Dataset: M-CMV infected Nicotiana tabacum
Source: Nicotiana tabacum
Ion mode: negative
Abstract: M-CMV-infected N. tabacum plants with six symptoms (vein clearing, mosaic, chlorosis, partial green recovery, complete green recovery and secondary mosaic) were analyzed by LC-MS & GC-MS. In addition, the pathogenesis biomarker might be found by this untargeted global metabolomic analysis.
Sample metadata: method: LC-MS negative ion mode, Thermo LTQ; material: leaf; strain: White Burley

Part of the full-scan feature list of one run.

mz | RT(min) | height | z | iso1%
191.0 | 0.56 | 9.5e5 | 1 | 7
95.0 | 0.56 | 5.1e4 | - | -
382.7 | 0.56 | 2.1e4 | 1 | 9
173.1 | 0.57 | 3.1e4 | - | -
266.2 | 0.59 | 5.6e4 | - | -
275.0 | 0.60 | 6.4e4 | 1 | 14
392.9 | 0.60 | 2.5e4 | - | -
454.7 | 0.60 | 1.2e4 | - | -
132.9 | 0.60 | 9.0e6 | 1 | 3
194.8 | 0.60 | 4.5e5 | 1 | 7
266.8 | 0.60 | 3.1e5 | 1 | 9
230.9 | 0.60 | 2.6e5 | 1 | 5
115.1 | 0.60 | 1.2e5 | 1 | 7
117.2 | 0.60 | 7.5e4 | 1 | 7
275.1 | 0.60 | 6.8e4 | 1 | 13
357.1 | 0.60 | 3.4e4 | 1 | 10
292.3 | 0.60 | 1.6e4 | - | -
293.0 | 0.60 | 1.5e4 | - | -
455.0 | 0.60 | 9.9e3 | - | -
144.9 | 0.61 | 6.3e4 | - | -
103.1 | 0.61 | 6.2e4 | - | -
288.9 | 0.61 | 3.9e4 | 1 | 18
259.0 | 0.61 | 3.1e4 | - | -
274.1 | 0.61 | 2.6e4 | - | -
386.8 | 0.61 | 1.6e4 | - | -
207.0 | 0.61 | 9.2e3 | - | -
422.9 | 0.61 | 7.3e3 | - | -
146.0 | 0.61 | 2.5e5 | - | -
147.0 | 0.61 | 5.1e4 | - | -
333.1 | 0.61 | 2.1e4 | - | -
445.1 | 0.61 | 1.2e4 | - | -
346.9 | 0.61 | 1.2e4 | - | -
480.0 | 0.61 | 1.1e4 | - | -
203.0 | 0.61 | 9.6e3 | - | -
351.0 | 0.61 | 7.4e3 | - | -
506.8 | 0.61 | 7.0e3 | - | -
191.0 | 0.62 | 5.8e5 | 1 | 8
97.0 | 0.62 | 5.5e5 | 1 | 2
173.0 | 0.62 | 3.8e4 | 1 | 20
270.9 | 0.62 | 2.6e4 | - | -
269.0 | 0.62 | 2.4e4 | - | -
233.0 | 0.62 | 1.9e4 | - | -
324.7 | 0.62 | 1.7e4 | - | -
349.1 | 0.62 | 1.3e4 | - | -
343.0 | 0.62 | 1.1e4 | - | -
307.0 | 0.62 | 8.5e3 | - | -
184.1 | 0.62 | 7.4e3 | - | -
405.0 | 0.62 | 7.0e3 | - | -
135.0 | 0.63 | 9.0e5 | 1 | 5
209.0 | 0.63 | 2.0e5 | - | -
98.9 | 0.63 | 1.8e5 | 1 | 3
105.1 | 0.63 | 9.7e4 | - | -
252.8 | 0.63 | 6.9e4 | 1 | 25
196.9 | 0.63 | 6.0e4 | - | -
81.0 | 0.63 | 3.6e4 | - | -
234.9 | 0.63 | 3.4e4 | - | -
227.0 | 0.63 | 3.1e4 | - | -
171.1 | 0.63 | 2.7e4 | - | -
309.0 | 0.63 | 1.9e4 | - | -
109.0 | 0.63 | 1.6e4 | - | -
211.0 | 0.63 | 1.6e4 | - | -
175.0 | 0.63 | 1.5e4 | - | -
111.0 | 0.63 | 1.5e4 | - | -
382.8 | 0.63 | 1.4e4 | 1 | 40
282.9 | 0.63 | 1.3e4 | - | -
291.0 | 0.63 | 1.3e4 | - | -
83.1 | 0.63 | 1.2e4 | - | -
229.0 | 0.63 | 1.2e4 | - | -
247.0 | 0.63 | 9.3e3 | - | -
201.0 | 0.63 | 9.3e3 | - | -
141.0 | 0.63 | 8.2e3 | - | -
220.0 | 0.63 | 8.1e3 | - | -
518.9 | 0.63 | 8.1e3 | - | -
425.0 | 0.63 | 7.9e3 | - | -
331.1 | 0.63 | 7.2e3 | - | -
682.7 | 0.63 | 7.1e3 | - | -
478.9 | 0.63 | 6.9e3 | - | -
498.9 | 0.63 | 6.9e3 | - | -
198.0 | 0.64 | 1.9e4 | 1 | 20
309.9 | 0.64 | 1.2e4 | - | -
235.9 | 0.64 | 3.5e4 | - | -
137.9 | 0.64 | 2.0e4 | - | -
236.9 | 0.64 | 1.7e4 | - | -
336.8 | 0.64 | 1.4e4 | - | -
337.9 | 0.64 | 1.3e4 | 1 | 38
292.1 | 0.64 | 1.1e4 | - | -
438.8 | 0.64 | 9.4e3 | - | -
436.8 | 0.64 | 9.4e3 | - | -
400.9 | 0.64 | 8.8e3 | - | -
335.9 | 0.64 | 8.4e3 | - | -
766.9 | 0.64 | 8.0e3 | - | -
238.0 | 0.64 | 7.9e3 | - | -
640.0 | 0.64 | 7.6e3 | 1 | 62
239.0 | 0.64 | 7.5e3 | - | -
400.0 | 0.64 | 7.4e3 | - | -
612.8 | 0.64 | 7.2e3 | 1 | 54
539.7 | 0.64 | 6.9e3 | - | -
162.9 | 0.65 | 4.0e5 | 1 | 6
161.9 | 0.65 | 2.3e5 | - | -
262.8 | 0.65 | 8.6e4 | - | -
263.9 | 0.65 | 6.8e4 | 1 | 19
261.9 | 0.65 | 6.2e4 | - | -
260.8 | 0.65 | 4.0e4 | - | -
363.7 | 0.65 | 3.6e4 | - | -
364.8 | 0.65 | 3.2e4 | - | -
465.7 | 0.65 | 2.8e4 | 1 | 20
464.7 | 0.65 | 2.4e4 | - | -
361.8 | 0.65 | 2.4e4 | - | -
108.0 | 0.65 | 2.3e4 | - | -
501.6 | 0.65 | 1.8e4 | - | -
210.0 | 0.65 | 1.8e4 | - | -
360.7 | 0.65 | 1.6e4 | - | -
565.6 | 0.65 | 1.5e4 | - | -
566.7 | 0.65 | 1.4e4 | - | -
463.7 | 0.65 | 1.3e4 | - | -
602.7 | 0.65 | 1.2e4 | - | -
502.8 | 0.65 | 1.2e4 | - | -
603.8 | 0.65 | 1.2e4 | 1 | 50
667.7 | 0.65 | 1.1e4 | 1 | 65
500.6 | 0.65 | 1.0e4 | - | -
504.8 | 0.65 | 1.0e4 | - | -
300.9 | 0.65 | 9.7e3 | - | -
704.7 | 0.65 | 9.5e3 | - | -
768.4 | 0.65 | 9.4e3 | - | -
298.9 | 0.65 | 9.2e3 | - | -
437.8 | 0.65 | 9.0e3 | - | -
567.7 | 0.65 | 9.0e3 | - | -
703.7 | 0.65 | 8.9e3 | - | -
398.8 | 0.65 | 7.4e3 | - | -
669.8 | 0.65 | 7.3e3 | - | -
299.9 | 0.65 | 7.1e3 | - | -
605.9 | 0.65 | 6.8e3 | - | -
124.0 | 0.65 | 7.4e5 | 1 | 17
362.7 | 0.65 | 3.2e4 | - | -
131.0 | 0.65 | 2.1e4 | - | -
568.8 | 0.65 | 8.5e3 | - | -
462.7 | 0.65 | 8.4e3 | - | -
401.8 | 0.65 | 7.9e3 | - | -
701.8 | 0.65 | 7.5e3 | 1 | 69
869.5 | 0.65 | 7.0e3 | - | -
809.8 | 0.65 | 6.9e3 | - | -
287.0 | 0.66 | 2.5e4 | - | -
245.0 | 0.66 | 1.5e4 | - | -
246.0 | 0.66 | 1.2e4 | - | -
324.0 | 0.66 | 1.2e4 | - | -
485.9 | 0.66 | 1.1e4 | - | -
487.0 | 0.66 | 8.7e3 | - | -
386.0 | 0.66 | 7.9e3 | - | -
249.2 | 0.67 | 1.6e5 | 1 | 9
145.1 | 0.67 | 5.9e4 | - | -
286.0 | 0.67 | 4.5e4 | - | -
248.1 | 0.67 | 2.1e4 | - | -
118.1 | 0.67 | 1.9e4 | - | -
268.0 | 0.67 | 1.8e4 | - | -
370.1 | 0.67 | 1.3e4 | - | -
285.0 | 0.67 | 1.0e4 | - | -
449.0 | 0.67 | 1.0e4 | 1 | 46
322.1 | 0.67 | 9.9e3 | - | -
305.1 | 0.67 | 9.0e3 | - | -
636.0 | 0.67 | 8.2e3 | - | -
510.1 | 0.67 | 7.9e3 | - | -
635.1 | 0.67 | 7.6e3 | - | -
185.2 | 0.68 | 2.3e5 | - | -
373.1 | 0.68 | 1.4e5 | 1 | 22
411.1 | 0.68 | 7.0e4 | 1 | 20
372.2 | 0.68 | 6.2e4 | - | -
222.0 | 0.68 | 4.3e4 | - | -
232.1 | 0.68 | 3.9e4 | 1 | 24
410.3 | 0.68 | 3.4e4 | - | -
184.2 | 0.68 | 3.0e4 | - | -
149.1 | 0.68 | 2.9e4 | 1 | 14
224.1 | 0.68 | 2.5e4 | - | -
332.1 | 0.68 | 2.3e4 | - | -
102.1 | 0.68 | 1.9e4 | - | -
168.2 | 0.68 | 1.7e4 | 1 | 20
378.0 | 0.68 | 1.3e4 | 1 | 40
511.0 | 0.68 | 1.3e4 | 1 | 47
325.1 | 0.68 | 1.2e4 | - | -
231.1 | 0.68 | 1.1e4 | - | -
166.1 | 0.68 | 8.7e3 | - | -
598.1 | 0.68 | 8.4e3 | - | -
381.3 | 0.68 | 8.1e3 | - | -
597.0 | 0.68 | 8.1e3 | - | -
270.1 | 0.68 | 6.7e3 | - | -
186.1 | 0.68 | 8.5e5 | 1 | 9
366.1 | 0.68 | 7.3e4 | 1 | 26
365.4 | 0.68 | 4.4e4 | - | -
123.2 | 0.68 | 3.8e4 | - | -
404.1 | 0.68 | 3.7e4 | - | -
167.2 | 0.68 | 2.5e4 | - | -
119.0 | 0.68 | 2.1e4 | - | -
395.2 | 0.68 | 1.8e4 | - | -
371.1 | 0.68 | 1.5e4 | - | -
341.2 | 0.68 | 1.4e4 | - | -
104.1 | 0.68 | 9.9e3 | - | -
434.1 | 0.68 | 9.8e3 | - | -
433.1 | 0.68 | 9.8e3 | - | -
122.1 | 0.68 | 9.7e3 | - | -
333.1 | 0.68 | 8.5e3 | 1 | 37
148.3 | 0.68 | 8.2e3 | - | -
620.2 | 0.68 | 7.9e3 | - | -
179.0 | 0.69 | 5.4e5 | 1 | 7
133.0 | 0.69 | 1.7e5 | - | -
359.0 | 0.69 | 2.4e4 | - | -
225.0 | 0.69 | 1.8e4 | - | -
215.1 | 0.69 | 1.6e4 | - | -
151.1 | 0.69 | 1.4e4 | - | -
388.0 | 0.69 | 1.3e4 | - | -
129.0 | 0.69 | 1.3e4 | - | -
143.1 | 0.69 | 1.1e4 | - | -
397.0 | 0.69 | 1.1e4 | 1 | 24
217.1 | 0.69 | 1.0e4 | - | -
426.0 | 0.69 | 8.8e3 | 1 | 31
396.1 | 0.69 | 8.2e3 | - | -
173.1 | 0.69 | 8.2e3 | - | -
242.0 | 0.70 | 5.1e4 | 1 | 11
89.0 | 0.70 | 3.5e4 | - | -
226.0 | 0.70 | 1.7e4 | - | -
121.0 | 0.70 | 1.4e4 | - | -
219.0 | 0.70 | 9.6e3 | - | -
491.2 | 0.70 | 8.7e3 | - | -
389.0 | 0.70 | 7.3e3 | - | -
469.2 | 0.70 | 7.3e3 | 1 | 36
87.0 | 0.70 | 4.4e4 | - | -
278.9 | 0.70 | 2.7e4 | - | -
207.9 | 0.70 | 2.6e4 | - | -
88.1 | 0.70 | 8.4e3 | - | -
200.9 | 0.70 | 7.0e3 | - | -
175.0 | 0.71 | 3.1e4 | 1 | 11
134.1 | 0.71 | 1.3e4 | - | -
128.0 | 0.71 | 1.3e4 | - | -
337.1 | 0.71 | 6.8e3 | 1 | 27
364.1 | 0.72 | 2.0e4 | - | -
103.1 | 0.72 | 1.3e4 | - | -
368.1 | 0.72 | 7.4e3 | - | -
160.9 | 0.73 | 1.4e5 | - | -
137.0 | 0.73 | 1.1e4 | - | -
91.0 | 0.73 | 8.3e4 | - | -
355.1 | 0.73 | 1.3e4 | 1 | 21
153.0 | 0.73 | 9.0e3 | - | -
114.1 | 0.74 | 1.2e4 | - | -
260.2 | 0.74 | 7.2e3 | - | -
258.9 | 0.75 | 1.0e4 | - | -
415.2 | 0.76 | 1.7e5 | 1 | 16
453.1 | 0.76 | 3.1e4 | 1 | 20
437.2 | 0.76 | 2.3e4 | 1 | 29
253.1 | 0.77 | 9.5e4 | 1 | 16
160.3 | 0.77 | 3.2e4 | - | -
275.0 | 0.77 | 1.3e4 | - | -
157.0 | 0.77 | 1.3e4 | - | -
291.1 | 0.77 | 1.0e4 | - | -
158.1 | 0.78 | 1.3e4 | - | -
284.2 | 0.79 | 8.4e3 | - | -
188.1 | 0.80 | 1.6e4 | - | -
422.9 | 0.82 | 8.4e3 | 1 | 23
341.1 | 0.83 | 1.7e5 | 1 | 13
363.1 | 0.83 | 1.9e4 | 1 | 24
404.1 | 0.83 | 9.0e3 | 1 | 25
116.1 | 0.87 | 1.9e4 | - | -
311.0 | 0.88 | 8.4e3 | 1 | 13
174.1 | 0.88 | 9.2e3 | - | -
329.1 | 0.95 | 8.8e3 | 1 | 15
222.8 | 1.00 | 1.4e4 | - | -
151.0 | 1.07 | 4.4e5 | 1 | 6
208.9 | 1.07 | 2.8e4 | 1 | 22
343.1 | 1.07 | 1.7e4 | 1 | 25
279.1 | 1.12 | 8.1e3 | 1 | 13
330.0 | 1.16 | 1.3e4 | 1 | 22
330.1 | 1.17 | 1.5e4 | 1 | 19
218.0 | 1.18 | 1.7e5 | 1 | 12
246.9 | 1.18 | 8.1e4 | 1 | 10
309.1 | 1.18 | 2.1e4 | - | -
203.0 | 1.18 | 1.1e4 | 1 | 14
180.0 | 1.19 | 9.8e3 | - | -
167.9 | 1.20 | 4.9e4 | 1 | 10
187.1 | 1.24 | 1.3e4 | - | -
150.0 | 1.24 | 1.2e4 | - | -
242.0 | 1.25 | 1.1e4 | 1 | 16
244.0 | 1.28 | 1.8e4 | 1 | 13
297.1 | 1.29 | 1.3e4 | 1 | 11
208.0 | 1.30 | 8.3e3 | - | -
130.0 | 1.33 | 1.6e4 | - | -
500.2 | 1.34 | 1.2e4 | 1 | 25
328.9 | 1.34 | 1.0e4 | 1 | 15
283.2 | 1.37 | 1.2e4 | 1 | 26
243.0 | 1.38 | 3.6e5 | 1 | 10
306.0 | 1.38 | 2.6e4 | 1 | 33
487.0 | 1.38 | 2.1e4 | 1 | 22
111.0 | 1.38 | 8.8e3 | - | -
289.0 | 1.38 | 7.9e3 | 1 | 20
133.0 | 1.38 | 7.9e5 | 1 | 6
377.0 | 1.38 | 1.8e4 | 1 | 12
279.0 | 1.38 | 1.5e4 | 1 | 11
191.0 | 1.38 | 1.3e4 | - | -
281.1 | 1.38 | 7.5e3 | - | -
130.2 | 1.39 | 3.2e4 | - | -
344.0 | 1.40 | 8.3e3 | 1 | 22
341.1 | 1.42 | 7.8e3 | 1 | 18
218.0 | 1.43 | 9.0e4 | 1 | 12
237.1 | 1.43 | 1.4e4 | 1 | 11
242.9 | 1.46 | 8.0e4 | 1 | 13
346.1 | 1.46 | 5.0e4 | 1 | 8
347.0 | 1.46 | 7.1e3 | 1 | 13
166.0 | 1.47 | 9.5e3 | - | -
501.1 | 1.55 | 8.6e3 | 1 | 19
385.1 | 1.58 | 6.2e4 | 1 | 18
138.0 | 1.58 | 8.7e3 | - | -
282.0 | 1.59 | 9.5e3 | - | -
134.0 | 1.60 | 3.7e5 | 1 | 8
196.9 | 1.60 | 2.7e4 | 1 | 11
293.1 | 1.61 | 1.4e4 | 1 | 13
260.9 | 1.62 | 1.4e4 | 1 | 4
353.1 | 1.62 | 6.8e3 | 1 | 19
232.1 | 1.63 | 7.0e3 | - | -
282.1 | 1.63 | 7.7e3 | - | -
446.2 | 1.66 | 9.9e3 | 1 | 25
293.1 | 1.67 | 1.8e4 | 1 | 14
309.1 | 1.68 | 7.0e3 | 1 | 11
430.2 | 1.69 | 2.1e4 | 1 | 22
136.0 | 1.71 | 8.7e3 | - | -
330.2 | 1.72 | 2.0e4 | 1 | 17
328.1 | 1.72 | 8.2e3 | - | -
187.0 | 1.75 | 9.9e3 | - | -
230.8 | 1.76 | 9.7e3 | - | -
263.0 | 1.77 | 9.3e3 | 1 | 14
339.1 | 1.77 | 7.0e3 | 1 | 16
251.1 | 1.81 | 2.4e4 | 1 | 11
307.1 | 1.81 | 1.7e4 | 1 | 15
504.3 | 1.82 | 8.4e3 | - | -
354.9 | 1.88 | 2.3e4 | 1 | 20
172.1 | 1.91 | 2.2e5 | 1 | 10
171.1 | 1.91 | 1.0e5 | - | -
170.1 | 1.92 | 7.1e4 | - | -
169.1 | 1.92 | 2.3e4 | - | -
164.0 | 1.94 | 9.6e4 | - | -
337.1 | 1.95 | 2.3e4 | 1 | 19
367.2 | 2.16 | 2.5e4 | - | -
188.1 | 2.16 | 6.7e3 | - | -
208.1 | 2.17 | 1.4e6 | 1 | 12
417.0 | 2.17 | 2.8e5 | 1 | 25
625.2 | 2.17 | 3.8e4 | - | -
439.3 | 2.17 | 1.5e4 | 1 | 35
626.9 | 2.17 | 1.5e4 | 1 | 31
254.1 | 2.17 | 1.4e4 | - | -
648.5 | 2.17 | 1.4e4 | 1 | 53
207.1 | 2.18 | 1.3e5 | - | -
415.3 | 2.18 | 1.0e4 | - | -
203.0 | 2.19 | 2.2e4 | 1 | 16
288.9 | 2.21 | 7.0e3 | 1 | 15
307.1 | 2.27 | 1.4e4 | 1 | 18
368.0 | 2.29 | 1.1e5 | 1 | 18
337.2 | 2.31 | 7.7e3 | 1 | 20
307.2 | 2.34 | 9.1e3 | 1 | 15
526.0 | 2.37 | 3.3e4 | 1 | 24
367.9 | 2.40 | 1.4e5 | 1 | 18
350.2 | 2.40 | 3.1e4 | 1 | 16
367.3 | 2.40 | 1.6e4 | - | -
737.0 | 2.40 | 7.7e3 | - | -
299.1 | 2.41 | 1.4e4 | 1 | 14
337.1 | 2.44 | 3.0e4 | 1 | 15
421.1 | 2.47 | 8.3e3 | 1 | 23
351.2 | 2.50 | 2.2e4 | 1 | 18
367.1 | 2.57 | 9.5e3 | - | -
368.0 | 2.57 | 7.1e3 | 1 | 23
467.3 | 2.58 | 1.3e4 | 1 | 24
126.1 | 2.58 | 2.8e4 | - | -
319.1 | 2.69 | 3.2e4 | 1 | 20
319.0 | 2.75 | 2.2e4 | 1 | 17
472.3 | 2.79 | 2.5e4 | 1 | 25
171.1 | 2.84 | 1.6e4 | - | -
203.0 | 2.84 | 9.1e3 | 1 | 21
686.3 | 2.92 | 2.5e4 | 1 | 41
198.0 | 2.94 | 1.9e6 | 1 | 11
200.0 | 2.94 | 5.7e5 | 1 | 11
396.9 | 2.94 | 1.6e5 | 1 | 33
398.9 | 2.94 | 9.8e4 | 1 | 24
620.2 | 2.94 | 1.5e4 | 1 | 32
419.2 | 2.94 | 1.2e4 | 1 | 20
618.2 | 2.94 | 1.0e4 | 1 | 52
421.2 | 2.94 | 8.8e3 | 1 | 21
243.9 | 2.94 | 7.4e3 | - | -
259.7 | 2.94 | 6.7e3 | - | -
282.0 | 2.94 | 8.8e3 | - | -
269.1 | 2.95 | 1.4e4 | 1 | 30
92.3 | 2.95 | 1.4e4 | - | -
702.3 | 2.96 | 4.2e4 | 1 | 40
681.1 | 2.98 | 2.3e4 | 1 | 42
366.2 | 3.00 | 7.9e3 | - | -
331.1 | 3.01 | 7.7e3 | 1 | 26
716.2 | 3.03 | 7.0e3 | 1 | 44
255.2 | 3.04 | 2.4e4 | 1 | 16
188.9 | 3.05 | 3.3e4 | 1 | 16
190.9 | 3.05 | 1.8e4 | 1 | 14
686.4 | 3.09 | 1.4e4 | 1 | 40
385.2 | 3.09 | 9.6e3 | 1 | 26
702.3 | 3.10 | 2.5e4 | 1 | 37
387.2 | 3.14 | 1.3e4 | 1 | 19
430.9 | 3.14 | 1.0e4 | 1 | 15
244.0 | 3.18 | 5.6e5 | 1 | 10
242.0 | 3.18 | 5.4e5 | 1 | 8
